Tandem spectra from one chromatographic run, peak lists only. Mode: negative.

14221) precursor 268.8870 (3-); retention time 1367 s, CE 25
76.4502(6) 112.9391(8) 112.9843(9) 126.9042(9) 132.9788(100) 138.9275(45) 144.3470(7) 156.9294(12) 164.9266(29) 200.8808(14) 200.9675(34) 213.5861(28) 240.8941(28) 268.8878(34) 419.8574(7)

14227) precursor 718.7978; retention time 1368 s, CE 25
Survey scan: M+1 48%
102.9559(37) 107.9341(26) 112.9851(100) 174.9561(93) 214.0694(91) 214.0908(33) 242.9437(96) 304.9165(46) 310.9352(32) 378.8624(75) 378.9186(26) 446.8496(61) 514.8378(45)

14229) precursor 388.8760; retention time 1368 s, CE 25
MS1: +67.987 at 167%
77.0106(8) 79.0845(7) 80.0879(8) 137.9437(9) 141.8787(7) 174.9557(100) 184.9513(9) 217.9024(8) 240.0101(9) 252.9143(12) 276.8968(11) 304.9156(10)

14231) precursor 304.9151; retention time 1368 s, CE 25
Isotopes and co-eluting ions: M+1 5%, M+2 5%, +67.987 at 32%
146.9607(16) 174.9559(100) 304.9149(3)

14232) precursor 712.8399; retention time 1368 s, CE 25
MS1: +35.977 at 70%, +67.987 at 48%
76.1096(5) 81.0647(5) 112.9852(13) 174.9563(16) 197.9143(5) 304.9153(100) 372.9062(21) 440.8316(13) 440.8941(11) 462.0293(6) 508.8215(14) 540.2626(6)

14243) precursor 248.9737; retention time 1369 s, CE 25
112.9849(89) 136.9317(3) 180.9105(66) 198.9215(6) 213.8112(3) 248.9739(100)

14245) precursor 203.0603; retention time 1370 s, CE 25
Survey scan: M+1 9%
114.9382(4) 118.9657(11) 156.9990(4) 158.9973(5) 161.0129(100) 175.0652(3) 203.0603(25)

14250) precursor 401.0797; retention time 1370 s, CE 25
88.9732(20) 112.9850(100) 140.0179(17) 174.9560(29) 248.9025(69) 264.8745(36) 264.9367(46) 270.8821(27) 313.1003(40) 331.1118(86) 357.0894(75)

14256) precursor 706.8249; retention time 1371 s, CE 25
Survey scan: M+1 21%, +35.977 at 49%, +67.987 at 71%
102.9563(6) 106.1119(7) 112.9850(22) 169.2069(6) 174.9562(23) 304.9149(100) 315.3078(7) 434.8740(68) 502.8647(8) 557.4415(7)

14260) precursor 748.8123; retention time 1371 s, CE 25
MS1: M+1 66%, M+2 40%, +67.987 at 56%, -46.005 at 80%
78.9342(16) 102.9558(18) 112.9850(45) 143.9624(17) 174.9550(23) 198.0430(16) 213.9171(27) 278.9153(20) 408.8764(100) 476.8617(81)

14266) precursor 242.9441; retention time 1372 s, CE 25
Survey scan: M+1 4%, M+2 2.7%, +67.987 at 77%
146.9608(26) 174.9559(100)

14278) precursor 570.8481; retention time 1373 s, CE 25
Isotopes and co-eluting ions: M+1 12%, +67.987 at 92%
174.9558(30) 213.7915(8) 301.9451(5) 304.9148(100) 310.8683(3) 366.9013(6) 388.3244(3) 434.8735(37)

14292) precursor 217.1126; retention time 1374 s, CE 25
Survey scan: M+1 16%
87.0081(10) 96.9595(38) 115.9201(5) 120.9617(8) 127.8696(13) 133.0177(15) 146.9605(29) 147.0979(4) 148.9468(6) 148.9564(24) 153.1957(6) 154.8984(7) 156.8945(6) 159.8597(20) 170.8834(17) 173.0488(5) 173.8858(5) 175.0650(100) 214.2272(8) 214.2488(12) 217.1123(19)

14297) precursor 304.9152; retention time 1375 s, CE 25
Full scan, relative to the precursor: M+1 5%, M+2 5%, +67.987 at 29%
146.9607(16) 174.9559(100) 304.9147(4)

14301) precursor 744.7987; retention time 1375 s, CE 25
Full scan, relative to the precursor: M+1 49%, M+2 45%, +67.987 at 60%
75.9604(30) 102.9563(39) 112.9850(100) 174.9558(35) 215.0938(53) 236.7896(29) 301.9491(31) 320.6748(28) 323.2100(32) 344.8379(30) 378.9742(29) 404.8643(48) 472.8510(39) 540.8344(52)

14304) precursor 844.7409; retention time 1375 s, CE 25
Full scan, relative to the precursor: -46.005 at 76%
112.9851(100) 152.0591(47) 174.9563(55) 217.1945(54) 393.7313(51) 504.8817(67)

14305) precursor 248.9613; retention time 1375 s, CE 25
112.9849(100) 180.9102(69) 198.9211(5) 220.9080(3)

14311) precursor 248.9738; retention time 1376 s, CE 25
112.9849(83) 180.9102(56) 180.9723(3) 198.9216(5) 248.9738(100)

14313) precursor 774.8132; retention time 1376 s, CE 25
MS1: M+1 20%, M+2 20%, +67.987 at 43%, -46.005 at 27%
112.9848(30) 174.9553(26) 214.1916(16) 214.2114(28) 251.2150(13) 258.0759(14) 301.9482(14) 304.9150(90) 434.8718(100) 502.8768(15)

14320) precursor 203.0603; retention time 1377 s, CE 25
114.9380(6) 118.9657(10) 156.9993(5) 158.9973(5) 161.0129(100) 203.0604(24)

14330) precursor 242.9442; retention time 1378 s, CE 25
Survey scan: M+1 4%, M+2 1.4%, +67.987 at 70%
146.9608(27) 174.9559(100)

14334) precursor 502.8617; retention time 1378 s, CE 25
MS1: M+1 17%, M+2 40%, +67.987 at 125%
174.9559(42) 214.9859(5) 304.9148(100) 366.8960(3) 434.8738(10)

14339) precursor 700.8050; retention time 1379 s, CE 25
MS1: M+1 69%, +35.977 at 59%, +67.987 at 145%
102.9557(12) 112.9848(32) 129.9750(18) 174.9560(35) 181.9922(10) 304.9147(100) 434.8748(46) 564.8309(17)

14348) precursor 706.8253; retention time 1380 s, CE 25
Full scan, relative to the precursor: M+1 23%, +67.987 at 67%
104.9535(9) 112.9849(20) 174.9558(19) 275.7739(7) 304.9146(100) 321.8983(7) 323.9778(7) 434.8737(89)

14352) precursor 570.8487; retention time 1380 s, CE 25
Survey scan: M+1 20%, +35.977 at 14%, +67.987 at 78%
174.9559(38) 213.7849(6) 213.8067(5) 304.9150(100) 366.8985(4) 384.9133(3) 434.8746(38)

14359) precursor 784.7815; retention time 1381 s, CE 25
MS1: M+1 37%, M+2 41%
75.0417(28) 86.0104(23) 112.9848(82) 123.9611(23) 214.0569(100) 304.9180(53) 434.8764(35) 512.8330(67)

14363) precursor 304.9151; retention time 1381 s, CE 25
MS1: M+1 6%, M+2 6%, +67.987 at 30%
146.9608(17) 174.9559(100) 304.9149(4)

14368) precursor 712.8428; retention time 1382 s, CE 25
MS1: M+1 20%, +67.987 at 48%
112.9848(23) 129.9754(6) 174.9556(27) 304.9152(100) 372.9021(21) 434.8748(9) 440.8310(20) 508.8211(10)

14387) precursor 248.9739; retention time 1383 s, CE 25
112.9849(82) 180.9103(52) 180.9731(3) 198.9217(4) 248.9740(100)

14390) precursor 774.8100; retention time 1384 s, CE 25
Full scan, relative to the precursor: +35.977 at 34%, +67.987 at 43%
112.9856(20) 174.9568(21) 304.9142(97) 434.8734(100) 502.8709(18) 602.6642(15)

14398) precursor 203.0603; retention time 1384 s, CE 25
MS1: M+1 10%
114.9378(6) 118.9656(11) 156.9992(5) 158.9972(5) 161.0129(100) 175.0658(4) 203.0603(23)

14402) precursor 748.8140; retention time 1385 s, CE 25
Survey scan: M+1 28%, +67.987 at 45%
102.9560(23) 112.9850(34) 154.9495(13) 213.8595(49) 278.9147(33) 301.9549(17) 408.8723(100) 476.8624(52) 556.9326(16) 666.4428(15) 744.6898(17)

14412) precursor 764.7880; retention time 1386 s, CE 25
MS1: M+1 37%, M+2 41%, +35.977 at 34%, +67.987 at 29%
112.9849(100) 278.9135(45) 304.9145(69) 421.9835(36) 424.8493(44) 507.9565(36) 514.7811(32)

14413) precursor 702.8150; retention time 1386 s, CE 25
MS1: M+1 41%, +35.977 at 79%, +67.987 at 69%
102.9564(30) 112.9851(100) 114.1310(27) 130.9805(28) 199.1100(26) 204.1851(29) 215.1883(25) 229.0166(31) 278.9168(65) 294.8865(71) 304.9143(92) 346.9039(34) 548.8517(27)

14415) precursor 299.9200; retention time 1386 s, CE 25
89.3743(25) 105.3992(27) 147.3823(27) 168.2215(27) 187.9415(100) 217.2085(46) 231.9331(31)

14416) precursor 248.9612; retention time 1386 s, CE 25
112.9849(100) 180.9099(57) 198.9211(4)

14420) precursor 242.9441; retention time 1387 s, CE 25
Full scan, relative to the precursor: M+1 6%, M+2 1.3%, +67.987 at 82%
146.9607(27) 174.9558(100)

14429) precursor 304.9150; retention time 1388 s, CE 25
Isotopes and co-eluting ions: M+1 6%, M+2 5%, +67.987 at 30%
146.9607(17) 174.9558(100) 304.9150(4)

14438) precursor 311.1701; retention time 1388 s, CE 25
146.9607(8) 174.9559(100) 242.9441(3) 282.8789(7) 311.1687(5)

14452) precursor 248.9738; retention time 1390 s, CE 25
112.9849(95) 180.9098(51) 198.9209(4) 248.9739(100)

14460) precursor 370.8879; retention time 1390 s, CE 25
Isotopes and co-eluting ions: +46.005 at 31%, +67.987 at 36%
166.9240(100) 174.9558(52) 189.0370(10) 217.8958(16) 221.0768(11) 226.1333(10) 234.9132(17) 302.8401(13)

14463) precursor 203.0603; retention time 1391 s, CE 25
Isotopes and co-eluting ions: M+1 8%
114.9376(4) 118.9656(8) 156.9991(4) 158.9972(5) 161.0129(100) 203.0604(25)

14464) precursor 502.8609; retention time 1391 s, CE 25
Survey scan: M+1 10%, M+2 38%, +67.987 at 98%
174.9558(54) 301.9424(3) 304.9148(100) 366.9001(3) 419.8368(4) 434.8745(13)

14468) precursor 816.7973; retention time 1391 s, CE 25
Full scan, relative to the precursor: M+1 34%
112.9853(41) 172.1530(27) 193.0540(28) 213.7669(72) 408.8737(100) 445.0735(28) 476.8616(60) 499.1494(31)

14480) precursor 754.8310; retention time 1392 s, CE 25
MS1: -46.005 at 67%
102.9558(32) 112.9847(98) 121.0992(31) 213.7860(75) 278.9142(100) 301.9035(35) 346.9030(45) 414.8891(62) 540.2029(29) 550.8134(34) 554.7977(29) 653.4358(34)

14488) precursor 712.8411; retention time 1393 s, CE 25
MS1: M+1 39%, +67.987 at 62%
112.9853(19) 174.9559(16) 186.7861(6) 216.9128(7) 304.9149(100) 372.9043(17) 424.7536(7) 440.8307(14) 440.8934(8) 508.8195(17) 576.8120(7)

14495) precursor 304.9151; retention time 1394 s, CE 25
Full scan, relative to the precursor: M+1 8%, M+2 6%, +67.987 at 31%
146.9607(18) 174.9559(100) 304.9146(4)

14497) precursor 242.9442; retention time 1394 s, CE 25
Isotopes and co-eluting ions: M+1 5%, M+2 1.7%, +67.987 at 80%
146.9607(26) 174.9559(100)

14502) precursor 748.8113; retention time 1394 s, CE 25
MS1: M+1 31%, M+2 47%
102.9556(28) 112.9851(56) 116.0246(18) 174.9571(24) 215.0884(44) 278.9150(55) 304.9164(22) 408.8750(100) 476.8645(74)

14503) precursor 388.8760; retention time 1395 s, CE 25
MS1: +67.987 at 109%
134.9456(8) 174.9560(100) 184.9514(13) 190.9271(10) 252.9107(11) 276.8973(12)

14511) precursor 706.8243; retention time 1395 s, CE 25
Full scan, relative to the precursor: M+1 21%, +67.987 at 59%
77.0825(6) 112.9850(25) 161.1356(7) 174.9560(26) 177.1166(7) 215.8963(8) 301.9410(8) 304.9146(100) 367.7925(7) 434.8740(79) 439.7602(7) 440.8342(8) 510.7131(8) 565.3382(9)

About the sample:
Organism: Homo sapiens
MS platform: ABI Sciex 6600 TripleTOF
Material: Cultured cells
Genotype: wild type
Strain: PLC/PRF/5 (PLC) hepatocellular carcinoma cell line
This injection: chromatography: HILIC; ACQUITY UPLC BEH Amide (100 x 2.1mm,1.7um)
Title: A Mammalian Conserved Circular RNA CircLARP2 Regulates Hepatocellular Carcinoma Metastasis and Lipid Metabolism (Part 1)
